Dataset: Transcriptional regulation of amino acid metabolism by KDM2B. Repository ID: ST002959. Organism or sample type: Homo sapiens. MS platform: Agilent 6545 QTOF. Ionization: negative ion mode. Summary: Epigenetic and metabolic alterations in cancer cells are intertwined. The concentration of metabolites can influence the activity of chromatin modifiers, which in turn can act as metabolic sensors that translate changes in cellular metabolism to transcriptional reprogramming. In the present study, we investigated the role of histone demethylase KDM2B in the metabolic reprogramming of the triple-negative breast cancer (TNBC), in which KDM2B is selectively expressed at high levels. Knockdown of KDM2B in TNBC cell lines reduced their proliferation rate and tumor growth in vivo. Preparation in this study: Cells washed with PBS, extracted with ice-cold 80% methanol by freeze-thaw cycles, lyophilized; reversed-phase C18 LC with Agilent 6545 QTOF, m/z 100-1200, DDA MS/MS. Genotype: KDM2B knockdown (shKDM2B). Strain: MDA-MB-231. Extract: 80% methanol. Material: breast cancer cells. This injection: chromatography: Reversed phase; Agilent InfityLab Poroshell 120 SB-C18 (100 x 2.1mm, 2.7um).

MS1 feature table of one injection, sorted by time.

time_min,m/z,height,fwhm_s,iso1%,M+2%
1.22,126.0017,1.3e5,4,-,-
1.23,453.9119,3.4e5,3,-,-
1.23,183.0347,3.3e5,3,-,-
1.23,183.9620,3.1e5,4,-,-
1.23,321.9185,2.8e5,3,-,-
1.23,628.6777,2.8e5,3,-,-
1.23,301.9248,2.6e5,3,-,-
1.23,127.0499,2.4e5,3,-,-
1.23,319.9215,2.2e5,3,-,-
1.23,359.8834,2.2e5,3,-,-
1.23,175.0236,2.1e5,3,-,-
1.23,177.0394,1.9e5,5,-,-
1.23,339.9910,1.4e5,3,-,-
1.23,366.1089,1.3e5,3,-,-
1.23,581.8221,1.2e5,3,-,-
1.23,439.8800,1.0e5,3,-,-
1.24,316.0119,3.5e5,3,-,-
1.24,337.9938,3.4e5,3,-,-
1.24,230.8578,2.8e5,5,-,-
1.24,450.9090,2.5e5,3,-,-
1.24,435.9711,2.5e5,3,-,-
1.24,383.9189,2.4e5,3,-,-
1.24,416.8282,2.3e5,4,-,-
1.24,294.0691,2.1e5,4,-,-
1.24,523.8630,2.0e5,3,-,-
1.24,214.0480,1.8e5,4,-,-
1.24,373.9707,1.7e5,3,-,-
1.24,193.9983,1.6e5,3,-,-
1.24,515.9122,1.6e5,3,-,-
1.24,117.0178,1.5e5,3,-,-
1.24,325.1248,1.5e5,3,-,-
1.24,476.7832,1.4e5,5,-,-
1.24,171.0053,1.4e5,3,-,-
1.24,306.9684,1.3e5,3,-,-
1.24,375.9679,1.3e5,3,-,-
1.24,555.9292,1.3e5,3,-,-
1.24,350.0312,1.3e5,4,-,-
1.24,575.8669,1.2e5,3,-,-
1.24,119.9747,1.2e5,3,-,-
1.24,426.7800,1.1e5,3,-,-
